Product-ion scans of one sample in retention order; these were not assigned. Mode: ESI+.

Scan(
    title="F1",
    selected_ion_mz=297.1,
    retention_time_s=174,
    masses=[61.3, 117.1, 133.1, 140.1, 140.1, 147.0, 149.1, 149.1, 163.0, 173.1, 197.1, 209.1, 211.6, 213.0, 219.1, 221.1, 226.1, 226.9, 237.0, 239.1, 257.0, 260.1, 265.2, 273.1, 278.8, 295.1, 295.2, 297.1],
    heights=[55, 55, 57, 61, 151, 63, 63, 55, 55, 55, 999, 58, 56, 57, 130, 59, 56, 58, 98, 72, 58, 76, 64, 66, 58, 68, 72, 397]
)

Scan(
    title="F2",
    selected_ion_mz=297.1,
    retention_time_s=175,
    masses=[140.1, 163.0, 164.7, 171.1, 174.7, 185.1, 194.1, 197.1, 198.1, 199.1, 206.1, 219.1, 223.1, 236.1, 237.0, 237.1, 241.1, 244.6, 245.0, 245.1, 247.1, 273.0, 280.1, 295.1, 295.1, 295.2, 297.0, 297.1],
    heights=[61, 34, 36, 40, 35, 47, 37, 999, 116, 40, 39, 59, 39, 45, 35, 55, 72, 47, 41, 37, 52, 37, 37, 45, 45, 48, 38, 228]
)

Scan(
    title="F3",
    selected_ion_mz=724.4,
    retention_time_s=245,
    masses=[159.2, 235.1, 262.0, 303.1, 310.2, 342.9, 378.2, 384.2, 400.0, 412.8, 437.1, 437.2, 438.2, 438.3, 439.2, 440.4, 441.3, 494.8, 549.2, 557.7, 558.8, 568.1, 608.7, 612.8, 614.2, 625.3, 631.7, 656.8],
    heights=[34, 35, 41, 34, 34, 37, 35, 42, 35, 42, 53, 999, 185, 22, 106, 39, 35, 32, 35, 33, 33, 37, 45, 34, 34, 35, 38, 46]
)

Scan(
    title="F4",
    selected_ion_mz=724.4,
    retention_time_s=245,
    masses=[133.0, 226.9, 266.1, 310.2, 333.1, 430.8, 437.2, 437.4, 438.2, 439.2, 439.5, 440.2, 483.1, 486.1, 524.1, 584.8, 617.4, 631.8, 633.2, 643.7, 644.0, 657.8, 668.9, 680.8],
    heights=[35, 25, 31, 79, 29, 40, 999, 37, 333, 100, 28, 22, 28, 35, 28, 36, 33, 31, 36, 32, 29, 32, 31, 40]
)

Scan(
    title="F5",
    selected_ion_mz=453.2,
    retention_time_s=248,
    masses=[105.0, 111.0, 114.1, 170.1, 241.1, 250.9, 281.0, 295.9, 300.1, 304.9, 305.1, 327.1, 352.9, 356.2, 363.0, 388.9, 389.9, 392.4, 450.2, 451.1, 451.7, 453.2],
    heights=[57, 49, 45, 51, 48, 53, 61, 43, 54, 65, 48, 46, 48, 54, 46, 42, 48, 53, 46, 52, 46, 999]
)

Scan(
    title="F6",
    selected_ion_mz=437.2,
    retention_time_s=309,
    masses=[58.8, 75.0, 203.0, 227.0, 241.0, 294.7, 329.0, 331.5, 338.2, 339.2, 346.2, 348.9, 350.0, 357.1, 361.2, 365.5, 376.9, 388.8, 389.0, 389.9, 404.0, 409.2, 410.9, 416.2, 417.1, 435.2, 437.2, 437.3],
    heights=[95, 105, 97, 93, 97, 97, 97, 95, 93, 95, 103, 119, 119, 93, 101, 93, 93, 115, 103, 97, 105, 99, 109, 105, 93, 180, 999, 176]
)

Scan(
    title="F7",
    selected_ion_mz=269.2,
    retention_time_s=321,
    masses=[62.9, 93.1, 95.1, 97.1, 108.1, 109.1, 113.1, 121.1, 121.1, 135.1, 139.1, 141.1, 151.1, 153.1, 155.1, 156.1, 177.1, 193.2, 195.1, 204.0, 205.2, 215.2, 223.2, 224.2, 225.2, 228.1, 233.2, 251.2],
    heights=[60, 67, 58, 65, 56, 83, 100, 61, 64, 93, 65, 208, 55, 65, 999, 107, 58, 62, 88, 56, 62, 83, 645, 122, 82, 65, 86, 366]
)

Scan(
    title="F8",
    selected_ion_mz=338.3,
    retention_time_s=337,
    masses=[133.1, 135.0, 136.1, 155.0, 164.1, 165.1, 194.1, 207.5, 230.6, 263.1, 271.0, 294.0, 303.6, 308.9, 318.6, 319.2, 321.3, 321.9, 336.2, 338.3],
    heights=[60, 64, 60, 67, 38, 78, 76, 70, 62, 73, 70, 56, 68, 60, 75, 59, 62, 67, 56, 999]
)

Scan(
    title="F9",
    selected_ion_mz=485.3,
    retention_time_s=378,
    masses=[121.1, 127.1, 135.0, 166.1, 177.6, 210.1, 221.1, 254.1, 309.7, 311.2, 314.6, 360.2, 380.7, 406.9, 411.7, 421.0, 424.2, 442.2, 446.2, 447.9, 453.2, 459.5, 460.2, 465.4, 472.8, 483.3, 485.3, 485.4],
    heights=[56, 44, 40, 48, 49, 71, 41, 54, 50, 54, 56, 48, 57, 50, 52, 46, 42, 45, 46, 57, 43, 45, 40, 49, 51, 78, 999, 54]
)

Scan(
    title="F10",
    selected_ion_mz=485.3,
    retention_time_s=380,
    masses=[133.1, 221.1, 226.9, 243.1, 254.7, 291.2, 333.2, 348.9, 363.2, 365.1, 370.9, 401.2, 411.2, 418.9, 419.2, 435.2, 436.2, 442.2, 457.3, 460.2, 465.1, 474.3, 481.2, 482.9, 483.3, 485.3],
    heights=[79, 94, 51, 65, 89, 70, 99, 99, 60, 68, 85, 79, 87, 68, 60, 67, 63, 58, 77, 72, 60, 75, 68, 77, 67, 999]
)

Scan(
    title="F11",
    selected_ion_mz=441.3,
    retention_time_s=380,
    masses=[187.1, 239.1, 275.9, 345.2, 357.9, 363.9, 369.1, 371.2, 382.2, 389.1, 393.2, 403.2, 410.9, 438.3, 439.8, 441.3, 441.4],
    heights=[66, 74, 74, 66, 73, 79, 73, 60, 45, 70, 58, 65, 70, 68, 73, 999, 52]
)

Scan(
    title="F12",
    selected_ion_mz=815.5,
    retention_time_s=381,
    masses=[159.0, 182.0, 217.1, 242.9, 263.1, 271.2, 369.4, 551.3, 617.8, 635.4, 684.8, 690.4, 694.5, 697.0, 697.4, 704.7, 705.3, 725.4, 741.3, 748.2, 759.8, 808.7, 812.7, 813.3, 815.5, 815.7, 815.7, 815.8],
    heights=[60, 52, 41, 46, 48, 49, 41, 47, 47, 48, 53, 45, 54, 48, 48, 52, 58, 46, 48, 65, 48, 44, 42, 62, 999, 92, 44, 54]
)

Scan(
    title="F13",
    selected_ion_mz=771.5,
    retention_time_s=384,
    masses=[159.0, 175.1, 226.9, 358.9, 436.2, 515.2, 523.2, 594.0, 613.4, 637.0, 643.3, 645.9, 663.7, 672.3, 685.4, 711.8, 715.8, 716.5, 721.6, 725.9, 727.8, 728.4, 761.4, 769.6, 771.5, 771.6],
    heights=[18, 19, 16, 16, 17, 16, 19, 15, 21, 18, 21, 16, 16, 22, 27, 19, 16, 20, 17, 18, 18, 16, 19, 16, 999, 11]
)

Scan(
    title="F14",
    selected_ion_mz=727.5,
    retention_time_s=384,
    masses=[106.0, 162.0, 243.1, 256.1, 299.2, 303.1, 331.2, 349.3, 385.2, 396.4, 493.8, 549.2, 567.3, 582.7, 583.4, 617.9, 640.7, 641.4, 642.4, 662.2, 680.7, 700.8, 710.6, 711.4, 725.6, 727.2, 727.5, 727.6],
    heights=[22, 24, 29, 23, 20, 23, 21, 23, 33, 20, 24, 25, 25, 24, 21, 20, 26, 26, 22, 29, 22, 24, 21, 28, 22, 30, 999, 21]
)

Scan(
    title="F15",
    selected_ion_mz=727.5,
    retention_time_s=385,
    masses=[159.0, 200.1, 262.1, 278.9, 285.2, 288.9, 291.2, 301.2, 328.1, 419.2, 434.3, 475.3, 480.3, 488.8, 520.8, 547.3, 609.3, 638.1, 639.3, 641.4, 642.4, 661.1, 711.1, 725.7, 727.2, 727.5, 727.6, 727.6],
    heights=[16, 18, 14, 19, 15, 16, 15, 14, 17, 14, 14, 14, 12, 15, 14, 22, 14, 14, 14, 20, 12, 14, 10, 16, 17, 999, 17, 19]
)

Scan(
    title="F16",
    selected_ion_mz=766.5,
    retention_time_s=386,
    masses=[111.0, 135.0, 163.1, 189.1, 197.0, 219.2, 226.9, 361.3, 362.9, 371.2, 393.2, 456.3, 457.2, 458.8, 485.0, 495.3, 511.3, 524.7, 534.9, 564.9, 600.8, 606.9, 669.4, 675.3, 684.3, 692.3, 749.5, 766.5],
    heights=[235, 307, 294, 294, 235, 268, 431, 307, 242, 235, 248, 340, 235, 294, 274, 229, 248, 242, 307, 281, 274, 333, 242, 281, 235, 268, 229, 999]
)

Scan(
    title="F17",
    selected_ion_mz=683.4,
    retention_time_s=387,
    masses=[159.0, 219.1, 276.1, 278.1, 301.2, 363.2, 373.1, 383.2, 391.1, 393.2, 398.1, 401.5, 444.8, 454.2, 549.2, 555.0, 566.0, 575.8, 576.7, 589.1, 597.3, 598.3, 602.9, 609.5, 611.3, 628.3, 647.1, 683.4],
    heights=[13, 15, 15, 13, 13, 14, 14, 12, 12, 14, 12, 13, 13, 12, 13, 13, 13, 18, 12, 12, 14, 12, 13, 15, 15, 14, 16, 999]
)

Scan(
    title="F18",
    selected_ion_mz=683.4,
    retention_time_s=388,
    masses=[159.0, 183.1, 269.1, 309.9, 331.2, 371.2, 372.2, 439.7, 455.8, 488.9, 496.8, 562.8, 580.3, 592.2, 592.4, 597.3, 601.1, 620.7, 628.4, 644.4, 648.4, 650.3, 672.7, 681.4, 683.1, 683.4, 683.7, 683.8],
    heights=[8, 9, 12, 8, 8, 11, 8, 8, 9, 10, 8, 9, 9, 9, 9, 15, 8, 10, 10, 8, 10, 10, 10, 10, 10, 999, 9, 12]
)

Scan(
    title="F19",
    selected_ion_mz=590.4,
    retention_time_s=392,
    masses=[108.0, 158.1, 177.1, 191.1, 221.1, 281.2, 291.2, 337.2, 437.9, 439.0, 439.3, 447.3, 469.2, 493.2, 494.9, 573.4, 574.4, 590.4],
    heights=[541, 500, 468, 500, 448, 406, 510, 437, 427, 468, 427, 343, 437, 375, 437, 489, 552, 999]
)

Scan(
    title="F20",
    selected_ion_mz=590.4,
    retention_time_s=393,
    masses=[123.1, 127.0, 142.1, 156.1, 165.1, 177.1, 199.1, 235.1, 247.2, 275.1, 279.2, 284.9, 313.3, 349.2, 363.1, 410.9, 430.7, 465.2, 509.3, 523.3, 573.4, 574.4, 590.4],
    heights=[251, 306, 347, 279, 578, 306, 265, 265, 170, 408, 245, 401, 258, 292, 292, 299, 251, 251, 231, 279, 333, 476, 999]
)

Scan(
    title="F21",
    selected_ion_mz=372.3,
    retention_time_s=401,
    masses=[98.1, 105.1, 138.1, 141.1, 218.2, 220.9, 231.2, 258.2, 259.2, 265.3, 275.3, 276.2, 283.4, 298.9, 337.2, 339.2, 339.9, 348.7, 351.9, 372.2, 372.2, 372.3],
    heights=[171, 201, 196, 171, 196, 196, 176, 215, 206, 171, 191, 186, 181, 191, 186, 220, 186, 171, 171, 147, 181, 999]
)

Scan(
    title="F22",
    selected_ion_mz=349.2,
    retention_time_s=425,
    masses=[46.6, 117.1, 135.0, 149.1, 171.3, 173.1, 175.1, 215.0, 216.9, 240.1, 248.9, 301.2, 304.3, 308.2, 330.0, 347.1, 347.2, 347.2, 349.1, 349.2, 349.3],
    heights=[51, 54, 36, 38, 58, 48, 40, 65, 38, 39, 52, 43, 47, 45, 56, 38, 34, 48, 43, 999, 36]
)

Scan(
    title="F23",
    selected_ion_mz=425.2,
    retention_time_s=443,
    masses=[280.2, 281.1, 288.9, 308.9, 329.0, 341.1, 360.9, 365.2, 366.2, 382.2, 425.2],
    heights=[52, 46, 48, 63, 51, 58, 52, 169, 60, 52, 999]
)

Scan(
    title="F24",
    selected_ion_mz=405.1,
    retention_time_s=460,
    masses=[111.0, 155.0, 173.1, 190.0, 193.1, 226.9, 249.1, 251.2, 260.8, 263.1, 267.1, 276.6, 285.3, 303.1, 308.3, 320.2, 321.2, 403.3, 403.3, 405.1],
    heights=[46, 39, 48, 40, 47, 37, 42, 56, 53, 50, 38, 38, 48, 40, 42, 49, 31, 33, 40, 999]
)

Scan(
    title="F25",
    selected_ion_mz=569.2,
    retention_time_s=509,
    masses=[159.0, 227.0, 227.9, 362.9, 364.9, 385.8, 420.9, 425.2, 430.9, 431.9, 432.9, 439.0, 448.1, 473.6, 499.3, 515.2, 525.3, 552.4, 567.3, 569.2, 569.3, 569.3],
    heights=[68, 181, 84, 124, 84, 82, 72, 75, 70, 63, 72, 63, 72, 65, 77, 65, 66, 66, 47, 999, 68, 65]
)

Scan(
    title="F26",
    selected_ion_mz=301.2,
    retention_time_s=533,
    masses=[103.1, 121.7, 209.1, 240.2, 241.2, 257.2, 258.2, 276.3, 283.3, 301.1, 301.2, 301.2],
    heights=[93, 91, 75, 79, 75, 54, 181, 266, 89, 91, 999, 164]
)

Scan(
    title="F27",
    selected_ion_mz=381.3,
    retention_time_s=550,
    masses=[88.0, 109.1, 110.1, 127.1, 153.1, 244.0, 340.4, 356.1, 364.3, 378.3, 378.8, 379.8, 381.2, 381.3],
    heights=[32, 28, 33, 45, 29, 31, 31, 37, 27, 34, 37, 30, 24, 999]
)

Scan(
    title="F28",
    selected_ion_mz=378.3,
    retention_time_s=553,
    masses=[108.9, 145.9, 194.5, 216.9, 223.0, 227.0, 243.9, 278.1, 288.4, 295.2, 327.2, 336.1, 342.3, 376.2, 378.3, 378.3],
    heights=[230, 309, 309, 447, 296, 256, 276, 256, 243, 276, 388, 230, 296, 276, 999, 177]
)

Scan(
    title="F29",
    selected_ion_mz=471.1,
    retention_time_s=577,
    masses=[100.9, 116.1, 129.0, 157.1, 172.1, 197.1, 268.0, 288.0, 288.1, 339.4, 359.2, 393.9, 397.2, 462.8, 468.5, 469.3, 469.6, 471.1, 471.2, 471.3],
    heights=[65, 113, 66, 86, 262, 65, 97, 73, 68, 73, 57, 81, 40, 66, 84, 47, 58, 999, 78, 249]
)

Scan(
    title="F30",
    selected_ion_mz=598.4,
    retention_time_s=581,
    masses=[159.0, 197.2, 226.9, 247.1, 257.1, 263.1, 301.0, 336.8, 343.2, 346.3, 362.9, 374.8, 462.9, 481.7, 482.8, 506.2, 507.2, 576.3, 587.4, 588.4, 595.3, 595.4, 595.9, 595.9, 596.4, 596.5, 598.4],
    heights=[55, 60, 83, 86, 57, 59, 50, 59, 60, 57, 56, 50, 52, 52, 55, 50, 56, 102, 46, 57, 56, 112, 52, 56, 88, 57, 999]
)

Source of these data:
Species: Cyanobacteria
Acquired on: maXis
Study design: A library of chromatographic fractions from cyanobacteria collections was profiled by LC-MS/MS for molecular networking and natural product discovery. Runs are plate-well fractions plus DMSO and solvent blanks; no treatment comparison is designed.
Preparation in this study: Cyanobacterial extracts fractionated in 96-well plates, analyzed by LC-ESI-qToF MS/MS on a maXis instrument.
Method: LC-ESI-qToF MS/MS, maXis
Data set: Cyanobacteria
